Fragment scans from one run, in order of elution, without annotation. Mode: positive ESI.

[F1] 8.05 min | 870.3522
```
70.0654   70
84.0481   70
86.0974   70
126.0628   70
163.0681   106
168.0699   70
204.0958   510
222.1086   999
325.1310   106
366.1573   141
384.1598   250
384.9342   70
487.1782   70
528.2153   106
546.2444   141
690.2585   176
697.8560   70
708.2861   335
803.2355   70
838.4447   70
852.3376   270
```

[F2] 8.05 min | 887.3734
```
70.0701   83
71.1056   83
163.0681   83
184.0848   83
204.0878   270
218.1221   83
222.1066   999
262.1616   42
262.9358   42
282.9960   83
325.1335   166
342.6794   42
343.1817   42
344.1796   42
366.1546   230
384.1735   496
528.2186   125
546.2181   327
690.2623   256
708.2786   408
720.1545   83
728.3730   83
757.3719   83
831.6990   83
852.3171   400
861.1777   83
870.3411   541
884.4781   83
```

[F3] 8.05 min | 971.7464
```
72.0842   231
384.1598   139
652.0266   231
675.7145   334
676.0397   537
676.7048   139
708.7275   231
709.0718   277
709.4086   185
709.7380   139
732.0872   185
734.4238   185
738.0770   185
738.4207   231
755.4124   425
755.7562   999
756.1039   423
756.4208   231
762.0978   185
785.1047   517
785.4434   524
785.7743   456
786.1171   508
804.4508   185
804.7856   185
828.1241   185
851.4681   185
941.3585   185
```

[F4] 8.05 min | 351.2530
```
66.9929   500
69.0736   500
70.0699   500
74.0941   500
122.9483   500
126.0199   500
132.0233   500
136.9401   500
137.9798   500
207.9441   500
216.1357   500
220.0687   500
223.1293   500
223.7554   999
224.0035   999
224.1508   999
225.9322   500
226.1012   500
226.9875   500
227.9711   500
236.0906   500
236.2482   428
240.1829   500
285.1248   500
315.1727   500
327.1886   500
333.1847   999
339.8800   500
```

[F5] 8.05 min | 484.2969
```
58.0659   6
84.0827   37
351.2518   44
369.2583   10
484.2966   999
```

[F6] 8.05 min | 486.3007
```
351.2465   47
484.2935   999
486.3059   424
```

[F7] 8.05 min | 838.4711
```
257.1315   200
286.9907   200
301.8317   200
306.2671   200
316.1415   200
329.2000   200
342.6683   200
346.1266   200
349.1557   200
376.1524   200
399.9218   200
455.2501   400
486.3059   999
516.2543   200
525.2662   200
537.2675   400
545.7638   599
546.2695   400
622.2961   400
624.4259   400
630.6503   400
687.9329   400
716.1909   400
716.9470   400
728.3184   400
737.7166   400
763.8275   599
838.4836   599
```

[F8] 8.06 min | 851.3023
```
70.0664   140
155.1445   70
184.0806   70
200.1036   70
215.8031   70
241.0898   70
245.0975   70
248.9252   70
260.1012   70
263.2475   70
271.1336   70
281.1709   70
286.1557   70
293.0530   70
331.6933   70
442.2110   70
475.8503   70
476.1968   70
500.2233   70
601.3286   70
659.6732   70
660.1714   70
680.0197   70
683.7592   70
687.6786   140
716.1984   140
838.4266   140
851.3063   999
```

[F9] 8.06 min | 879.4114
```
169.0950   500
193.1162   500
200.1275   500
204.0954   500
212.9573   500
233.1071   500
268.0577   500
280.1608   500
310.2298   500
314.1656   500
314.7088   500
316.1590   999
391.1567   500
441.7737   500
462.2001   500
468.0832   500
486.2563   500
594.8911   500
611.8509   500
626.3308   500
628.6824   500
635.1439   500
635.8029   500
636.2211   500
650.6443   500
851.4539   999
870.9032   999
871.3595   999
```

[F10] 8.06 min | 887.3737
```
72.0817   83
184.0787   83
188.0969   42
204.0934   307
222.1061   999
247.9993   42
251.8740   42
255.1746   42
266.9659   42
268.7784   42
298.1561   42
310.1085   42
325.1252   83
366.1619   83
372.2078   42
384.1617   281
421.8782   83
510.2051   42
514.2924   42
528.2110   125
535.5717   42
546.2236   125
658.2626   83
690.2755   208
708.2808   237
852.3358   250
870.3434   232
879.4595   83
```

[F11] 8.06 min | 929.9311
```
173.1413   42
193.9060   42
195.0742   42
206.9482   84
222.1103   42
238.1573   42
356.2184   42
384.1700   42
400.3687   84
501.1856   42
504.9776   42
515.2266   42
632.1405   42
632.5822   42
636.2849   42
637.9877   42
644.3183   42
648.3342   42
654.1657   42
657.3327   42
708.2734   84
733.9767   42
870.3641   84
887.4797   84
887.7435   84
890.4631   84
911.9668   84
929.9175   999
```

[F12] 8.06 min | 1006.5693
```
196.9098   333
213.0825   333
225.1682   333
234.8915   333
235.1263   333
293.9583   333
302.8115   333
357.6601   333
357.7903   333
366.1484   333
502.5236   333
509.6751   666
523.2100   333
546.2695   333
546.7656   333
550.9240   333
557.8928   333
573.1625   333
581.3405   333
678.2836   666
704.6314   666
707.6826   333
879.5428   666
929.6775   666
929.9346   999
954.2671   666
954.5840   666
1003.3806   666
```

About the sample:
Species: Homo sapiens
Instrument: ABI Sciex 6600 TripleTOF
Preparation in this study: Cells extracted with acetonitrile:methanol:water 2:2:1 with labeled internal standards, homogenized, sonicated, dried, reconstituted in 50% acetonitrile; HILIC (BEH Amide) UPLC with TripleTOF 6600 IDA, positive mode.
Strain: MCF-7
Genotype: YEATS4 knockdown
Material: breast cancer cells
Run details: sample source: MCF-7 cell
Study: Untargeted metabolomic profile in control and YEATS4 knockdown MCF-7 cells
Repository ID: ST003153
